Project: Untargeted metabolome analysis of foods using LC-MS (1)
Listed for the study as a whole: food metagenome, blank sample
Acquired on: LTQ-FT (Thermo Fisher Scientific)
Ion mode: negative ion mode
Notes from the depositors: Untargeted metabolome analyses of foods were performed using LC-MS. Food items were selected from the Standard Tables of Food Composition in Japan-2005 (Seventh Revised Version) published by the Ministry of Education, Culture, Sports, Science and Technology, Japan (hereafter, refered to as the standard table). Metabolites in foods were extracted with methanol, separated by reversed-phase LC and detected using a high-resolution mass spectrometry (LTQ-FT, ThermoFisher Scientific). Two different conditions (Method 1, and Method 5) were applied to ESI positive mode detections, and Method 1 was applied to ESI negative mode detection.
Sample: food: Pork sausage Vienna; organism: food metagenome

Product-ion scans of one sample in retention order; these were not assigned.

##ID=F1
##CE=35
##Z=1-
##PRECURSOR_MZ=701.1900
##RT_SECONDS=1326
| m/z | Relative intensity |
| :-: | :-: |
| 665.234 | 100 |
| 587.074 | 47 |
| 545.299 | 33 |
| 502.949 | 25 |
| 340.994 | 16 |
| 383.096 | 14 |
| 425.009 | 14 |
| 443.039 | 14 |
| 604.907 | 12 |
| 221.128 | 5 |
| 280.977 | 2 |
| 442.301 | 2 |

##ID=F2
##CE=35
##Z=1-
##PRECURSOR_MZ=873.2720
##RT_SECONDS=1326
| m/z | Relative intensity |
| :-: | :-: |
| 827.197 | 100 |
| 736.891 | 66 |
| 855.176 | 55 |
| 783.225 | 33 |
| 564.128 | 26 |
| 324.054 | 16 |

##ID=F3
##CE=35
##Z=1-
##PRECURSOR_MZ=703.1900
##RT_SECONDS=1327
| m/z | Relative intensity |
| :-: | :-: |
| 665.288 | 100 |
| 667.326 | 44 |
| 666.255 | 32 |
| 545.187 | 23 |
| 442.910 | 22 |
| 587.118 | 21 |
| 613.198 | 18 |
| 503.050 | 17 |
| 605.046 | 15 |
| 383.242 | 14 |
| 425.063 | 12 |
| 340.689 | 9 |
| 341.387 | 7 |
| 503.997 | 7 |

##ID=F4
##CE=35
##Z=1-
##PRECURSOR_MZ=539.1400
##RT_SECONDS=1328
| m/z | Relative intensity |
| :-: | :-: |
| 503.249 | 100 |
| 425.063 | 26 |
| 161.082 | 18 |
| 341.048 | 18 |
| 383.166 | 16 |
| 442.908 | 13 |
| 179.046 | 9 |
| 280.917 | 9 |
| 221.042 | 7 |
| 263.044 | 5 |

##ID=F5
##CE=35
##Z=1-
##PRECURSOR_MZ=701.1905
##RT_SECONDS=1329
| m/z | Relative intensity |
| :-: | :-: |
| 665.305 | 100 |
| 545.301 | 41 |
| 587.201 | 39 |
| 502.970 | 22 |
| 604.952 | 16 |
| 443.031 | 16 |
| 383.193 | 15 |
| 425.081 | 13 |
| 340.958 | 9 |
| 467.209 | 2 |
| 682.190 | 2 |
| 424.041 | 2 |

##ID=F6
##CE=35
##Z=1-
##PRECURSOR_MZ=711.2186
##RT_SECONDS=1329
| m/z | Relative intensity |
| :-: | :-: |
| 666.195 | 100 |
| 665.166 | 50 |
| 369.267 | 21 |
| 354.225 | 11 |
| 694.106 | 10 |
| 613.424 | 9 |
| 267.266 | 9 |
| 370.174 | 8 |
| 282.154 | 6 |
| 309.707 | 5 |
| 347.001 | 4 |
| 651.802 | 4 |
| 614.315 | 4 |
| 502.697 | 3 |

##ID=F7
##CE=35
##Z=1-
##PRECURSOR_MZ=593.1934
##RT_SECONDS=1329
| m/z | Relative intensity |
| :-: | :-: |
| 503.211 | 100 |
| 425.001 | 24 |
| 340.830 | 23 |
| 473.164 | 6 |
| 443.154 | 5 |
| 557.360 | 4 |
| 444.028 | 3 |
| 280.802 | 3 |
| 178.994 | 3 |
| 485.065 | 3 |
| 533.034 | 3 |
| 334.984 | 2 |
| 424.279 | 2 |

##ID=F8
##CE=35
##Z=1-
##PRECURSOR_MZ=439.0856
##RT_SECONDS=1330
| m/z | Relative intensity |
| :-: | :-: |
| 179.088 | 100 |
| 161.037 | 44 |
| 328.056 | 36 |
| 403.128 | 35 |
| 349.125 | 35 |
| 308.078 | 25 |
| 220.912 | 24 |
| 421.124 | 22 |
| 393.195 | 20 |
| 281.191 | 20 |
| 197.984 | 19 |
| 208.991 | 16 |
| 277.218 | 15 |
| 341.311 | 15 |

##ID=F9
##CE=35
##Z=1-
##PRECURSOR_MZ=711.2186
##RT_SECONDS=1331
| m/z | Relative intensity |
| :-: | :-: |
| 665.159 | 100 |
| 369.213 | 11 |
| 443.059 | 7 |
| 502.981 | 7 |
| 453.409 | 3 |
| 605.244 | 3 |
| 341.067 | 2 |
| 253.075 | 2 |

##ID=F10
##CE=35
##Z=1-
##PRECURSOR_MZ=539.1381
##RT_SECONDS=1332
| m/z | Relative intensity |
| :-: | :-: |
| 503.288 | 100 |
| 425.141 | 38 |
| 161.029 | 25 |
| 340.997 | 20 |
| 383.110 | 18 |
| 443.102 | 15 |
| 179.063 | 12 |
| 221.044 | 10 |
| 280.909 | 10 |
| 263.033 | 4 |
| 521.359 | 2 |

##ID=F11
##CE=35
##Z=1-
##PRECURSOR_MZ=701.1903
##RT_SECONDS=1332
| m/z | Relative intensity |
| :-: | :-: |
| 665.206 | 100 |
| 587.061 | 36 |
| 545.260 | 31 |
| 443.062 | 17 |
| 425.046 | 17 |
| 503.068 | 16 |
| 341.039 | 14 |
| 605.065 | 10 |
| 383.239 | 6 |
| 442.366 | 4 |
| 221.103 | 3 |
| 550.329 | 2 |

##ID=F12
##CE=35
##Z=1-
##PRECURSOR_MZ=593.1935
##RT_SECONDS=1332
| m/z | Relative intensity |
| :-: | :-: |
| 503.236 | 100 |
| 340.901 | 25 |
| 442.860 | 25 |
| 425.033 | 16 |
| 557.249 | 9 |
| 280.987 | 8 |
| 179.001 | 6 |
| 547.287 | 4 |
| 383.170 | 4 |
| 473.021 | 3 |
| 341.663 | 3 |
| 574.358 | 2 |

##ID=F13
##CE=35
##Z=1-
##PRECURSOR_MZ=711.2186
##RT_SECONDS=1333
| m/z | Relative intensity |
| :-: | :-: |
| 666.254 | 100 |
| 665.341 | 34 |
| 606.180 | 9 |
| 675.480 | 8 |
| 633.346 | 7 |
| 567.337 | 6 |
| 354.355 | 5 |
| 531.236 | 4 |
| 674.447 | 4 |
| 643.729 | 3 |
| 693.294 | 3 |

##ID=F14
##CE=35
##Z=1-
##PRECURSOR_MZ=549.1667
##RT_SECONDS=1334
| m/z | Relative intensity |
| :-: | :-: |
| 503.287 | 100 |
| 502.656 | 21 |
| 341.088 | 11 |
| 442.846 | 11 |
| 425.135 | 3 |
| 160.978 | 3 |

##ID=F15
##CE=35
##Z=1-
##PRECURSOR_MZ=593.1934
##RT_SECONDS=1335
| m/z | Relative intensity |
| :-: | :-: |
| 503.186 | 100 |
| 340.949 | 26 |
| 425.019 | 19 |
| 442.772 | 12 |
| 557.181 | 8 |
| 472.970 | 8 |
| 383.308 | 4 |
| 179.024 | 4 |
| 443.393 | 4 |
| 533.050 | 4 |
| 477.131 | 4 |
| 547.360 | 3 |
| 574.266 | 3 |
| 221.105 | 3 |

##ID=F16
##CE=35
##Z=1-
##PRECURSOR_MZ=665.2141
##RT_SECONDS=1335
| m/z | Relative intensity |
| :-: | :-: |
| 503.076 | 100 |
| 605.159 | 49 |
| 425.100 | 49 |
| 485.225 | 44 |
| 407.308 | 39 |
| 397.674 | 38 |
| 340.951 | 33 |
| 587.400 | 33 |
| 383.088 | 32 |
| 323.320 | 28 |
| 545.135 | 22 |
| 591.464 | 22 |
| 409.215 | 20 |
| 507.329 | 18 |

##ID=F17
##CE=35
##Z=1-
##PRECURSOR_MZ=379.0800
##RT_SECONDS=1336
| m/z | Relative intensity |
| :-: | :-: |
| 341.128 | 100 |
| 161.044 | 36 |
| 178.844 | 19 |
| 267.231 | 11 |
| 342.090 | 11 |
| 343.102 | 9 |
| 217.036 | 8 |
| 280.943 | 8 |
| 161.967 | 7 |
| 262.764 | 6 |
| 142.975 | 5 |
| 361.271 | 3 |
| 263.948 | 2 |
| 221.162 | 2 |

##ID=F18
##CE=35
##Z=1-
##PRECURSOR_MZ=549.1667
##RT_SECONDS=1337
| m/z | Relative intensity |
| :-: | :-: |
| 503.094 | 100 |
| 341.065 | 12 |
| 442.948 | 9 |
| 161.057 | 3 |

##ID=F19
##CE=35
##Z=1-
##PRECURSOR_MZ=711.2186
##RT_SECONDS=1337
| m/z | Relative intensity |
| :-: | :-: |
| 665.121 | 100 |
| 341.154 | 5 |
| 605.062 | 4 |
| 551.981 | 3 |
| 369.028 | 3 |

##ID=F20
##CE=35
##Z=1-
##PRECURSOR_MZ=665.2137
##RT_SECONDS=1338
| m/z | Relative intensity |
| :-: | :-: |
| 485.302 | 100 |
| 341.154 | 86 |
| 604.981 | 79 |
| 502.975 | 59 |
| 586.934 | 54 |
| 425.245 | 54 |
| 545.463 | 46 |
| 443.152 | 41 |
| 397.100 | 37 |
| 575.371 | 25 |
| 383.397 | 24 |
| 618.863 | 20 |
| 587.628 | 15 |
| 646.950 | 14 |

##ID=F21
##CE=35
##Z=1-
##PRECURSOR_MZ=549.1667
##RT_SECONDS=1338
| m/z | Relative intensity |
| :-: | :-: |
| 504.103 | 100 |
| 342.054 | 14 |
| 503.130 | 14 |
| 444.093 | 9 |
| 442.823 | 4 |
| 426.025 | 3 |
| 160.799 | 2 |

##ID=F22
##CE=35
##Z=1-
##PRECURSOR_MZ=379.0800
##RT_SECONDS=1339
| m/z | Relative intensity |
| :-: | :-: |
| 341.213 | 100 |
| 160.992 | 35 |
| 178.954 | 14 |
| 343.152 | 11 |
| 342.080 | 10 |
| 217.043 | 10 |
| 280.960 | 10 |
| 267.208 | 8 |
| 263.143 | 3 |
| 221.058 | 3 |

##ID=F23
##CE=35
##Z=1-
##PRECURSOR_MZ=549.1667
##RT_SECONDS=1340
| m/z | Relative intensity |
| :-: | :-: |
| 503.262 | 100 |
| 340.975 | 16 |
| 443.149 | 11 |

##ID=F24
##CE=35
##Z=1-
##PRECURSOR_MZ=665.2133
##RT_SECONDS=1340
| m/z | Relative intensity |
| :-: | :-: |
| 485.252 | 100 |
| 443.035 | 93 |
| 587.143 | 47 |
| 503.085 | 38 |
| 340.785 | 38 |
| 425.062 | 31 |
| 605.025 | 28 |
| 407.291 | 25 |
| 629.357 | 23 |
| 322.945 | 22 |
| 409.102 | 13 |
| 257.325 | 12 |
| 397.113 | 11 |
| 426.093 | 11 |

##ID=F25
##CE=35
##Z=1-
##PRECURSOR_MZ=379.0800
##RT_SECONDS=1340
| m/z | Relative intensity |
| :-: | :-: |
| 341.153 | 100 |
| 161.023 | 36 |
| 178.943 | 11 |
| 267.143 | 9 |
| 343.157 | 8 |
| 342.195 | 8 |
| 217.010 | 7 |
| 263.023 | 5 |
| 280.857 | 5 |
| 221.088 | 4 |

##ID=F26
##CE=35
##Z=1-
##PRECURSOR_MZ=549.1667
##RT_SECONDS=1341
| m/z | Relative intensity |
| :-: | :-: |
| 504.218 | 100 |
| 503.081 | 27 |
| 443.994 | 9 |
| 341.986 | 7 |
| 340.993 | 7 |
| 454.801 | 3 |
| 452.412 | 3 |

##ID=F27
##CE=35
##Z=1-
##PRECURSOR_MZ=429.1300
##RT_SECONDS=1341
| m/z | Relative intensity |
| :-: | :-: |
| 134.965 | 100 |
| 297.303 | 6 |
| 411.504 | 3 |
| 249.239 | 3 |
| 385.132 | 2 |
| 394.380 | 2 |

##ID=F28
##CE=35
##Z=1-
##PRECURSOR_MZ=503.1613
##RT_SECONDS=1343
| m/z | Relative intensity |
| :-: | :-: |
| 323.212 | 100 |
| 485.200 | 30 |
| 341.224 | 23 |
| 160.968 | 16 |
| 178.904 | 14 |
| 443.081 | 13 |
| 221.126 | 10 |
| 425.129 | 7 |
| 280.924 | 7 |
| 457.093 | 7 |
| 429.342 | 5 |
| 245.116 | 5 |
| 263.244 | 5 |
| 293.189 | 3 |

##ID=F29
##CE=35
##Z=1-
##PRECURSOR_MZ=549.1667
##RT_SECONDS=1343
| m/z | Relative intensity |
| :-: | :-: |
| 504.065 | 100 |
| 503.012 | 19 |
| 342.091 | 15 |
| 341.037 | 13 |
| 426.275 | 8 |
| 161.060 | 6 |
| 506.378 | 5 |
| 532.249 | 4 |
| 443.995 | 4 |
| 420.052 | 3 |
| 179.015 | 3 |
| 281.967 | 3 |
| 421.078 | 3 |
| 452.147 | 2 |

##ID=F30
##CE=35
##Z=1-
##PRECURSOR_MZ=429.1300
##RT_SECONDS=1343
| m/z | Relative intensity |
| :-: | :-: |
| 135.045 | 100 |
| 411.154 | 4 |
| 383.094 | 3 |

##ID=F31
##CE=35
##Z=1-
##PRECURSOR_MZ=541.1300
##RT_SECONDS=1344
| m/z | Relative intensity |
| :-: | :-: |
| 503.203 | 100 |
| 425.129 | 30 |
| 504.286 | 29 |
| 383.220 | 22 |
| 442.956 | 19 |
| 161.050 | 19 |
| 505.211 | 18 |
| 340.983 | 16 |
| 179.045 | 14 |
| 451.319 | 12 |
| 444.099 | 10 |
| 426.343 | 8 |
| 384.232 | 8 |
| 445.135 | 6 |

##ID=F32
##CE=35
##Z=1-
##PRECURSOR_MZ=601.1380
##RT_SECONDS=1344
| m/z | Relative intensity |
| :-: | :-: |
| 503.187 | 100 |
| 383.204 | 48 |
| 583.228 | 42 |
| 439.219 | 32 |
| 424.867 | 32 |
| 510.534 | 22 |
| 564.972 | 18 |
| 221.180 | 16 |
| 557.853 | 15 |
| 262.873 | 15 |
| 407.267 | 10 |
| 341.182 | 9 |
| 443.008 | 9 |
| 471.543 | 8 |

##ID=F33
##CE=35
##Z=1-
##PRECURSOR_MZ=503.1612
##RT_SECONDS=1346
| m/z | Relative intensity |
| :-: | :-: |
| 323.181 | 100 |
| 457.430 | 17 |
| 178.968 | 15 |
| 340.923 | 13 |
| 221.155 | 10 |
| 160.975 | 9 |
| 485.275 | 8 |
| 203.089 | 4 |
| 142.914 | 4 |
| 245.096 | 4 |
| 262.894 | 4 |
| 467.032 | 3 |
| 443.056 | 3 |
| 434.848 | 3 |

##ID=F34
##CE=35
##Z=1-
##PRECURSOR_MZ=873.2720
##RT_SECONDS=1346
| m/z | Relative intensity |
| :-: | :-: |
| 837.140 | 100 |
| 855.042 | 41 |
| 323.101 | 28 |
| 854.377 | 28 |
| 853.025 | 23 |
| 477.417 | 16 |

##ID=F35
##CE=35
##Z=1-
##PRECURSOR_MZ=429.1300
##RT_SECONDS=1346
| m/z | Relative intensity |
| :-: | :-: |
| 135.021 | 100 |
| 383.270 | 3 |

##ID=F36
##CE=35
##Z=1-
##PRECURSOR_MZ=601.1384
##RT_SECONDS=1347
| m/z | Relative intensity |
| :-: | :-: |
| 503.219 | 100 |
| 583.278 | 93 |
| 425.084 | 62 |
| 439.175 | 49 |
| 383.277 | 32 |
| 470.051 | 31 |
| 565.242 | 24 |
| 340.941 | 24 |
| 505.155 | 21 |
| 452.231 | 19 |
| 541.177 | 17 |
| 280.854 | 17 |
| 554.898 | 17 |
| 485.202 | 16 |

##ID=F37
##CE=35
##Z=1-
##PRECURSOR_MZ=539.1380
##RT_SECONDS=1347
| m/z | Relative intensity |
| :-: | :-: |
| 503.297 | 100 |
| 504.354 | 37 |
| 425.179 | 35 |
| 160.969 | 30 |
| 383.104 | 20 |
| 340.905 | 17 |
| 442.866 | 15 |
| 505.340 | 13 |
| 220.890 | 6 |
| 451.262 | 6 |
| 280.756 | 6 |
| 522.826 | 5 |
| 262.927 | 5 |
| 181.208 | 4 |

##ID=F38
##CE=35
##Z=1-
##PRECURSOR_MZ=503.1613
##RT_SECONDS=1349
| m/z | Relative intensity |
| :-: | :-: |
| 323.195 | 100 |
| 161.050 | 21 |
| 443.133 | 18 |
| 178.914 | 15 |
| 456.908 | 13 |
| 262.993 | 11 |
| 424.995 | 10 |
| 484.581 | 10 |
| 374.666 | 9 |
| 486.233 | 9 |
| 341.137 | 8 |
| 413.340 | 8 |
| 221.175 | 7 |
| 280.986 | 6 |

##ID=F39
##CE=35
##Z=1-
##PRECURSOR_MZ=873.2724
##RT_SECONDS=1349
| m/z | Relative intensity |
| :-: | :-: |
| 842.542 | 100 |
| 811.763 | 78 |
| 606.534 | 56 |
| 854.168 | 47 |
| 836.712 | 41 |
| 688.500 | 36 |

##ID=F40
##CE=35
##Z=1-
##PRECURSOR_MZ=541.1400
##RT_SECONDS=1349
| m/z | Relative intensity |
| :-: | :-: |
| 503.244 | 100 |
| 425.030 | 52 |
| 504.266 | 36 |
| 505.321 | 30 |
| 161.083 | 27 |
| 442.987 | 21 |
| 426.225 | 14 |
| 429.152 | 13 |
| 340.833 | 11 |
| 178.992 | 9 |
| 383.292 | 9 |
| 262.981 | 8 |
| 451.263 | 8 |
| 280.978 | 5 |

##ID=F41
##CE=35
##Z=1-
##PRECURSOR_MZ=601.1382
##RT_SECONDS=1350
| m/z | Relative intensity |
| :-: | :-: |
| 503.370 | 100 |
| 439.169 | 95 |
| 583.169 | 75 |
| 383.375 | 64 |
| 425.121 | 57 |
| 341.062 | 42 |
| 557.690 | 37 |
| 541.105 | 31 |
| 323.153 | 29 |
| 584.445 | 27 |
| 336.961 | 21 |
| 554.978 | 20 |
| 443.049 | 19 |
| 258.962 | 17 |

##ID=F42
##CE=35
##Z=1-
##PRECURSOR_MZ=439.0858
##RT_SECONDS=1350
| m/z | Relative intensity |
| :-: | :-: |
| 160.982 | 100 |
| 421.194 | 61 |
| 341.174 | 60 |
| 259.112 | 52 |
| 403.318 | 46 |
| 349.273 | 43 |
| 314.073 | 29 |
| 149.846 | 28 |
| 178.923 | 28 |
| 284.182 | 23 |
| 328.163 | 19 |
| 280.923 | 17 |
| 263.041 | 16 |
| 304.197 | 15 |

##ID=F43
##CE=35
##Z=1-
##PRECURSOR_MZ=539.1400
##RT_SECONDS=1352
| m/z | Relative intensity |
| :-: | :-: |
| 503.197 | 100 |
| 424.948 | 30 |
| 341.033 | 20 |
| 442.944 | 15 |
| 160.972 | 14 |
| 383.193 | 12 |
| 178.985 | 12 |
| 221.145 | 5 |
| 377.050 | 3 |
| 485.112 | 2 |
| 263.028 | 2 |

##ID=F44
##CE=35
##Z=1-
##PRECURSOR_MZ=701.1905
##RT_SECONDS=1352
| m/z | Relative intensity |
| :-: | :-: |
| 665.209 | 100 |
| 545.300 | 38 |
| 587.223 | 26 |
| 425.159 | 13 |
| 605.140 | 12 |
| 341.100 | 11 |
| 442.902 | 9 |
| 383.212 | 8 |
| 502.868 | 7 |
| 221.048 | 2 |

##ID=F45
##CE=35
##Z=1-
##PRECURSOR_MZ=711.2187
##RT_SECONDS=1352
| m/z | Relative intensity |
| :-: | :-: |
| 665.951 | 100 |
| 614.713 | 35 |
| 605.882 | 32 |
| 693.434 | 14 |
| 504.116 | 11 |
| 694.112 | 11 |
| 685.064 | 10 |
| 650.520 | 10 |
| 564.905 | 9 |
| 682.821 | 8 |
| 595.396 | 8 |
| 619.870 | 6 |
| 498.391 | 5 |
| 269.062 | 5 |

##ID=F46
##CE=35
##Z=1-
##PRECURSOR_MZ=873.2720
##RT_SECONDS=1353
| m/z | Relative intensity |
| :-: | :-: |
| 742.795 | 100 |
| 854.605 | 25 |
| 827.466 | 22 |
| 753.983 | 21 |
| 756.414 | 19 |
| 768.146 | 17 |
| 383.285 | 17 |

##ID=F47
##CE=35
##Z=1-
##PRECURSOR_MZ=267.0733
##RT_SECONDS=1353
| m/z | Relative intensity |
| :-: | :-: |
| 135.039 | 100 |

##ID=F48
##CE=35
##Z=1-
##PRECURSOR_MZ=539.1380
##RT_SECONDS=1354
| m/z | Relative intensity |
| :-: | :-: |
| 503.225 | 100 |
| 425.152 | 30 |
| 341.071 | 19 |
| 161.040 | 16 |
| 442.918 | 15 |
| 383.308 | 11 |
| 280.969 | 11 |
| 221.156 | 6 |
| 179.055 | 5 |
| 377.338 | 3 |
| 485.064 | 2 |

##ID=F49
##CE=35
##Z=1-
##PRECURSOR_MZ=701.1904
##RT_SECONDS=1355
| m/z | Relative intensity |
| :-: | :-: |
| 665.329 | 100 |
| 545.209 | 29 |
| 442.997 | 28 |
| 587.138 | 28 |
| 503.044 | 23 |
| 383.103 | 19 |
| 341.043 | 18 |
| 605.116 | 18 |
| 425.217 | 14 |
| 485.228 | 4 |
| 529.478 | 2 |

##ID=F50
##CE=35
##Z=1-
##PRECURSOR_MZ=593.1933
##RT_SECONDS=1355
| m/z | Relative intensity |
| :-: | :-: |
| 503.173 | 100 |
| 340.919 | 28 |
| 574.249 | 24 |
| 575.365 | 16 |
| 557.259 | 16 |
| 443.004 | 14 |
| 425.084 | 9 |
| 383.232 | 5 |
| 558.395 | 4 |
| 323.280 | 3 |
| 547.056 | 3 |
| 473.219 | 3 |
| 419.287 | 2 |
| 262.922 | 2 |

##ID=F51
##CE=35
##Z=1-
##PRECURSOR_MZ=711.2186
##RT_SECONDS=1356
| m/z | Relative intensity |
| :-: | :-: |
| 666.155 | 100 |
| 665.249 | 36 |
| 605.259 | 9 |
| 694.672 | 8 |
| 693.628 | 7 |
| 369.028 | 7 |
| 370.177 | 6 |
| 691.351 | 6 |
| 437.377 | 6 |
| 440.911 | 4 |
| 682.304 | 4 |
| 496.235 | 4 |
| 582.051 | 4 |
| 585.448 | 4 |

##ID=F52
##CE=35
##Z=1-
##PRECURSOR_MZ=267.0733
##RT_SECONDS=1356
| m/z | Relative intensity |
| :-: | :-: |
| 134.935 | 100 |

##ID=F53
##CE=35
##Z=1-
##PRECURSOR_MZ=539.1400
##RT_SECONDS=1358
| m/z | Relative intensity |
| :-: | :-: |
| 503.287 | 100 |
| 425.138 | 20 |
| 341.141 | 19 |
| 161.079 | 17 |
| 383.215 | 13 |
| 178.874 | 8 |
| 280.939 | 6 |
| 442.923 | 5 |
| 221.173 | 4 |
| 340.345 | 2 |

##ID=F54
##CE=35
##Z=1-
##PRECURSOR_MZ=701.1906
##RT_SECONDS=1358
| m/z | Relative intensity |
| :-: | :-: |
| 665.306 | 100 |
| 587.231 | 41 |
| 545.264 | 25 |
| 341.126 | 16 |
| 604.929 | 15 |
| 442.990 | 13 |
| 425.118 | 10 |
| 383.324 | 8 |
| 503.097 | 8 |
| 281.030 | 3 |
| 322.866 | 2 |

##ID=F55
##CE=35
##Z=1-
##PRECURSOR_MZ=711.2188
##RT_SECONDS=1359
| m/z | Relative intensity |
| :-: | :-: |
| 666.005 | 100 |
| 503.142 | 31 |
| 689.595 | 12 |
| 341.982 | 5 |
| 693.018 | 5 |
| 369.421 | 5 |
| 567.216 | 4 |
| 694.306 | 4 |
| 594.090 | 4 |
| 444.071 | 3 |
| 614.124 | 2 |
| 503.998 | 2 |

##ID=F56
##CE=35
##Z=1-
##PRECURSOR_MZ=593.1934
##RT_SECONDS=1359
| m/z | Relative intensity |
| :-: | :-: |
| 503.176 | 100 |
| 574.281 | 20 |
| 425.133 | 20 |
| 340.842 | 16 |
| 442.917 | 15 |
| 557.238 | 12 |
| 575.232 | 8 |
| 383.263 | 5 |
| 558.391 | 5 |
| 556.308 | 4 |
| 262.901 | 4 |
| 220.799 | 3 |
| 413.150 | 3 |
| 323.329 | 3 |

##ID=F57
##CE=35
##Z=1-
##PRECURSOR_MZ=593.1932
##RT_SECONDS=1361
| m/z | Relative intensity |
| :-: | :-: |
| 503.222 | 100 |
| 341.068 | 28 |
| 574.321 | 21 |
| 442.885 | 14 |
| 557.413 | 13 |
| 575.237 | 11 |
| 425.129 | 10 |
| 558.382 | 6 |
| 280.970 | 6 |
| 473.229 | 6 |
| 383.263 | 6 |
| 178.963 | 4 |
| 512.360 | 3 |
| 533.055 | 2 |

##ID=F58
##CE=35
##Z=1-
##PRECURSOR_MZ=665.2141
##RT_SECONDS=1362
| m/z | Relative intensity |
| :-: | :-: |
| 485.295 | 100 |
| 605.208 | 76 |
| 407.273 | 58 |
| 443.154 | 49 |
| 502.824 | 48 |
| 340.980 | 45 |
| 408.093 | 45 |
| 629.250 | 45 |
| 591.105 | 44 |
| 606.738 | 39 |
| 410.330 | 37 |
| 397.073 | 36 |
| 383.316 | 36 |
| 619.356 | 28 |

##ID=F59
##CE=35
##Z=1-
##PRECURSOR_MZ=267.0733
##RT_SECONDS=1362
| m/z | Relative intensity |
| :-: | :-: |
| 134.935 | 100 |
| 237.116 | 3 |

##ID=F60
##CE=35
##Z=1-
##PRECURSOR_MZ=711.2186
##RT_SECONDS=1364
| m/z | Relative intensity |
| :-: | :-: |
| 665.114 | 100 |
| 605.013 | 14 |
| 693.401 | 13 |
| 369.264 | 7 |
| 574.874 | 7 |
| 688.468 | 5 |
| 621.212 | 5 |
| 366.214 | 4 |
| 211.129 | 4 |
| 580.264 | 3 |
| 340.945 | 3 |
| 532.518 | 3 |
| 586.781 | 2 |
| 612.582 | 2 |

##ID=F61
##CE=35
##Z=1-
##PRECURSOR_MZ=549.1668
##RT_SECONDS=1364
| m/z | Relative intensity |
| :-: | :-: |
| 504.290 | 100 |
| 503.569 | 93 |
| 443.914 | 17 |
| 341.853 | 14 |
| 531.159 | 7 |
| 161.097 | 6 |
| 340.916 | 6 |
| 460.171 | 5 |
| 280.792 | 5 |
| 424.763 | 5 |
| 462.135 | 4 |
| 442.754 | 3 |
| 295.182 | 3 |
| 406.263 | 3 |

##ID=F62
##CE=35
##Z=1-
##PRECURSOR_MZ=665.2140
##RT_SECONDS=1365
| m/z | Relative intensity |
| :-: | :-: |
| 341.099 | 100 |
| 485.177 | 96 |
| 605.011 | 92 |
| 545.130 | 89 |
| 442.933 | 73 |
| 648.302 | 55 |
| 323.185 | 51 |
| 503.035 | 49 |
| 383.144 | 38 |
| 599.439 | 26 |
| 407.063 | 26 |
| 629.268 | 26 |
| 586.948 | 22 |
| 398.174 | 19 |

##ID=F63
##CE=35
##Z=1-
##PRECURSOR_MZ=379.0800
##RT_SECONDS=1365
| m/z | Relative intensity |
| :-: | :-: |
| 341.122 | 100 |
| 161.008 | 38 |
| 267.184 | 17 |
| 178.984 | 14 |
| 343.132 | 12 |
| 281.030 | 9 |
| 342.091 | 8 |
| 263.060 | 4 |
| 277.331 | 4 |
| 221.236 | 4 |

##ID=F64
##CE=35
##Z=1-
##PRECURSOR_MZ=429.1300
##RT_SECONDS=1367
| m/z | Relative intensity |
| :-: | :-: |
| 135.024 | 100 |
| 385.309 | 5 |
| 268.051 | 2 |
| 249.063 | 2 |
| 411.223 | 2 |

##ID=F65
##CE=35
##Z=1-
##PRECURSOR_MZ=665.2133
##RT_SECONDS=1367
| m/z | Relative intensity |
| :-: | :-: |
| 503.225 | 100 |
| 485.354 | 87 |
| 341.072 | 56 |
| 383.228 | 40 |
| 443.203 | 36 |
| 396.862 | 31 |
| 605.269 | 29 |
| 409.088 | 29 |
| 397.910 | 29 |
| 441.434 | 26 |
| 221.137 | 26 |
| 629.104 | 24 |
| 647.116 | 23 |
| 407.966 | 23 |

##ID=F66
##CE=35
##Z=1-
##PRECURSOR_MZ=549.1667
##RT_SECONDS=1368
| m/z | Relative intensity |
| :-: | :-: |
| 504.086 | 100 |
| 503.141 | 26 |
| 443.903 | 11 |
| 342.094 | 10 |
| 341.072 | 9 |
| 419.053 | 5 |
| 506.451 | 4 |
| 459.423 | 4 |
| 425.903 | 3 |
| 532.100 | 3 |
| 504.764 | 3 |
| 531.276 | 3 |
| 443.002 | 2 |
| 267.253 | 2 |

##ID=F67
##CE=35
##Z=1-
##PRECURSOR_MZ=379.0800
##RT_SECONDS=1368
| m/z | Relative intensity |
| :-: | :-: |
| 341.191 | 100 |
| 160.945 | 36 |
| 267.185 | 18 |
| 179.009 | 14 |
| 343.199 | 11 |
| 280.926 | 10 |
| 342.368 | 7 |
| 217.059 | 7 |
| 277.115 | 7 |
| 162.196 | 3 |
| 289.176 | 3 |
| 334.180 | 3 |
| 319.186 | 2 |
| 137.072 | 2 |

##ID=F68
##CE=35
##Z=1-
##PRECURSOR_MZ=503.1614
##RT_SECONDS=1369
| m/z | Relative intensity |
| :-: | :-: |
| 323.213 | 100 |
| 160.980 | 22 |
| 459.481 | 15 |
| 484.929 | 13 |
| 178.937 | 12 |
| 341.025 | 8 |
| 221.106 | 8 |
| 457.205 | 7 |
| 442.986 | 7 |
| 388.421 | 3 |
| 262.954 | 3 |
| 143.009 | 3 |
| 365.079 | 3 |
| 444.989 | 3 |

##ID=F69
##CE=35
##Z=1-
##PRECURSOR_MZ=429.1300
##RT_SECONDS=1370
| m/z | Relative intensity |
| :-: | :-: |
| 134.967 | 100 |
| 411.189 | 6 |
| 299.151 | 3 |
| 383.289 | 3 |
| 249.190 | 2 |

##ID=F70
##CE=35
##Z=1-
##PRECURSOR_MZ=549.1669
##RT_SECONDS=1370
| m/z | Relative intensity |
| :-: | :-: |
| 504.221 | 100 |
| 503.234 | 23 |
| 341.075 | 12 |
| 342.129 | 7 |
| 531.413 | 5 |
| 513.187 | 5 |
| 442.918 | 4 |
| 522.554 | 3 |

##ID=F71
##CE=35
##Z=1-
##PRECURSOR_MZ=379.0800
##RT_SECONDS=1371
| m/z | Relative intensity |
| :-: | :-: |
| 341.185 | 100 |
| 160.928 | 51 |
| 267.202 | 29 |
| 343.132 | 13 |
| 342.140 | 10 |
| 179.070 | 9 |
| 221.002 | 7 |
| 280.700 | 5 |
| 217.067 | 5 |
| 277.092 | 5 |
| 131.021 | 4 |
| 198.829 | 3 |
| 319.308 | 3 |
| 307.321 | 2 |

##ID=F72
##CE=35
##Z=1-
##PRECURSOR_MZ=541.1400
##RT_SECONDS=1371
| m/z | Relative intensity |
| :-: | :-: |
| 503.268 | 100 |
| 504.361 | 36 |
| 160.960 | 20 |
| 443.059 | 20 |
| 505.325 | 15 |
| 424.839 | 14 |
| 383.226 | 14 |
| 340.956 | 10 |
| 522.365 | 9 |
| 280.695 | 9 |
| 425.670 | 9 |
| 426.800 | 8 |
| 484.859 | 7 |
| 379.258 | 6 |

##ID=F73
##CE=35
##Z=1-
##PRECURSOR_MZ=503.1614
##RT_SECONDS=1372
| m/z | Relative intensity |
| :-: | :-: |
| 323.218 | 100 |
| 220.985 | 14 |
| 160.954 | 13 |
| 484.104 | 13 |
| 340.853 | 12 |
| 425.034 | 10 |
| 337.235 | 8 |
| 485.057 | 6 |
| 179.021 | 5 |
| 443.059 | 5 |
| 383.258 | 3 |
| 280.121 | 3 |
| 391.423 | 3 |
| 305.376 | 3 |

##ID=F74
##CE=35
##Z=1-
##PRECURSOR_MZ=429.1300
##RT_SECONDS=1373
| m/z | Relative intensity |
| :-: | :-: |
| 135.060 | 100 |
| 411.203 | 3 |
| 248.945 | 2 |
| 300.952 | 2 |
| 383.124 | 2 |

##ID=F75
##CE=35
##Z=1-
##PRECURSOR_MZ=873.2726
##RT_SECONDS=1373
| m/z | Relative intensity |
| :-: | :-: |
| 710.905 | 100 |
| 726.028 | 71 |
| 443.732 | 52 |
| 808.601 | 51 |
| 531.162 | 46 |
| 855.602 | 43 |
| 783.231 | 23 |
| 369.192 | 19 |
| 738.432 | 9 |

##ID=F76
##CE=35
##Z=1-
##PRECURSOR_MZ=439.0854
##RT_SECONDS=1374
| m/z | Relative intensity |
| :-: | :-: |
| 421.148 | 100 |
| 244.108 | 84 |
| 277.008 | 78 |
| 393.288 | 76 |
| 221.074 | 41 |
| 365.264 | 41 |
| 257.055 | 38 |
| 379.084 | 35 |
| 404.280 | 35 |
| 161.082 | 30 |
| 280.798 | 27 |
| 323.347 | 21 |
| 339.282 | 20 |
| 394.302 | 19 |

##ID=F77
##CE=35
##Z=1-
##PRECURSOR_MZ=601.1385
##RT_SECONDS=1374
| m/z | Relative intensity |
| :-: | :-: |
| 583.039 | 100 |
| 439.280 | 74 |
| 503.326 | 73 |
| 383.325 | 45 |
| 424.852 | 41 |
| 565.151 | 32 |
| 541.339 | 25 |
| 340.941 | 23 |
| 463.536 | 22 |
| 545.976 | 19 |
| 443.159 | 18 |
| 573.933 | 18 |
| 220.789 | 14 |
| 556.321 | 14 |

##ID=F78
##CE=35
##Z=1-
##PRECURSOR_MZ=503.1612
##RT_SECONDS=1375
| m/z | Relative intensity |
| :-: | :-: |
| 323.084 | 100 |
| 178.801 | 24 |
| 161.052 | 15 |
| 485.306 | 12 |
| 457.155 | 11 |
| 467.210 | 10 |
| 319.166 | 9 |
| 425.213 | 8 |
| 383.393 | 7 |
| 440.407 | 5 |
| 245.186 | 4 |
| 262.966 | 4 |
| 443.114 | 4 |
| 221.139 | 3 |

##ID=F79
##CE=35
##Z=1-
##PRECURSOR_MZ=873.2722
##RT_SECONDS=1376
| m/z | Relative intensity |
| :-: | :-: |
| 855.286 | 100 |
| 590.645 | 62 |
| 368.167 | 40 |
| 827.128 | 37 |
| 853.978 | 33 |
| 836.890 | 31 |
| 783.389 | 21 |
| 527.456 | 14 |
| 531.318 | 12 |

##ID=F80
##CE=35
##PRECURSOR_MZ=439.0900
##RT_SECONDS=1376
| m/z | Relative intensity |
| :-: | :-: |
| 178.981 | 100 |
| 160.927 | 77 |
| 421.127 | 74 |
| 364.231 | 71 |
| 393.338 | 51 |
| 273.895 | 47 |
| 317.793 | 46 |
| 355.334 | 44 |
| 309.169 | 40 |
| 365.189 | 35 |
| 379.336 | 30 |
| 258.850 | 29 |
| 378.354 | 27 |
| 257.213 | 18 |

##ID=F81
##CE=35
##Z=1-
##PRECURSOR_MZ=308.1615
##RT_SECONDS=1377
| m/z | Relative intensity |
| :-: | :-: |
| 114.057 | 100 |
| 193.122 | 23 |
| 290.069 | 7 |
| 272.126 | 6 |

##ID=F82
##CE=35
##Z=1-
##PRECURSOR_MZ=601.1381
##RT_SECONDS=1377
| m/z | Relative intensity |
| :-: | :-: |
| 503.364 | 100 |
| 582.956 | 66 |
| 424.996 | 58 |
| 258.838 | 54 |
| 591.490 | 33 |
| 226.922 | 27 |
| 565.102 | 25 |
| 221.066 | 23 |
| 451.027 | 22 |
| 481.422 | 20 |
| 541.104 | 20 |
| 557.449 | 17 |
| 178.808 | 16 |
| 571.314 | 15 |

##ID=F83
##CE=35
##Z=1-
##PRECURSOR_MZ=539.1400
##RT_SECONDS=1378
| m/z | Relative intensity |
| :-: | :-: |
| 503.253 | 100 |
| 425.139 | 30 |
| 160.887 | 16 |
| 383.169 | 14 |
| 341.060 | 13 |
| 442.758 | 10 |
| 221.071 | 5 |
| 263.008 | 5 |
| 280.897 | 5 |
| 178.992 | 4 |
| 340.264 | 3 |

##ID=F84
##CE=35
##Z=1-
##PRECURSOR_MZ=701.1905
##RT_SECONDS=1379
| m/z | Relative intensity |
| :-: | :-: |
| 665.240 | 100 |
| 587.194 | 33 |
| 545.275 | 23 |
| 503.040 | 15 |
| 442.914 | 14 |
| 604.970 | 13 |
| 425.201 | 8 |
| 341.051 | 8 |
| 383.234 | 7 |
| 682.290 | 3 |
| 453.295 | 3 |

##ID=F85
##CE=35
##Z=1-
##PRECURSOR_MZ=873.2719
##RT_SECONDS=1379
| m/z | Relative intensity |
| :-: | :-: |
| 823.363 | 100 |
| 668.271 | 82 |
| 612.135 | 64 |
| 855.739 | 54 |
| 495.768 | 41 |
| 799.247 | 18 |
| 783.365 | 17 |
| 605.166 | 14 |
| 854.779 | 9 |

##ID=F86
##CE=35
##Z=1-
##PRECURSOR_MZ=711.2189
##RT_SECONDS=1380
| m/z | Relative intensity |
| :-: | :-: |
| 666.184 | 100 |
| 694.028 | 63 |
| 374.022 | 36 |
| 669.518 | 35 |
| 690.624 | 34 |
| 489.828 | 31 |
| 383.206 | 28 |
| 502.894 | 24 |
| 483.187 | 23 |
| 351.281 | 16 |
| 608.796 | 15 |
| 581.023 | 14 |
| 625.935 | 13 |
| 443.221 | 13 |

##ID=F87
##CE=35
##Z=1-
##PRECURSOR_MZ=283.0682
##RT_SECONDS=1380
| m/z | Relative intensity |
| :-: | :-: |
| 150.961 | 100 |

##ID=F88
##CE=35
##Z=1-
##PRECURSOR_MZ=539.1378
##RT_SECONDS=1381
| m/z | Relative intensity |
| :-: | :-: |
| 503.276 | 100 |
| 425.068 | 18 |
| 340.943 | 16 |
| 161.006 | 15 |
| 442.966 | 11 |
| 179.079 | 7 |
| 383.316 | 6 |
| 281.156 | 6 |
| 221.184 | 4 |
| 263.016 | 4 |
| 305.273 | 2 |

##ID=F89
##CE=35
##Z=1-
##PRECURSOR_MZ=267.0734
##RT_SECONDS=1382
| m/z | Relative intensity |
| :-: | :-: |
| 134.946 | 100 |
| 237.075 | 24 |

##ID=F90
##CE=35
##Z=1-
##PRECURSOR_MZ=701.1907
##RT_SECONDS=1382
| m/z | Relative intensity |
| :-: | :-: |
| 665.288 | 100 |
| 587.254 | 33 |
| 545.191 | 18 |
| 605.033 | 15 |
| 340.986 | 14 |
| 424.983 | 14 |
| 503.036 | 12 |
| 383.171 | 9 |
| 280.886 | 5 |
| 442.964 | 4 |
| 387.955 | 3 |
| 663.840 | 3 |
| 305.144 | 3 |
| 509.321 | 3 |

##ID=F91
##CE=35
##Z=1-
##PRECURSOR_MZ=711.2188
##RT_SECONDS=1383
| m/z | Relative intensity |
| :-: | :-: |
| 666.026 | 100 |
| 625.974 | 66 |
| 689.908 | 39 |
| 621.211 | 37 |
| 444.206 | 37 |
| 556.154 | 30 |
| 693.945 | 28 |
| 702.858 | 27 |
| 608.379 | 21 |
| 665.112 | 19 |
| 567.533 | 16 |
| 369.393 | 14 |
| 413.454 | 12 |
| 531.097 | 8 |
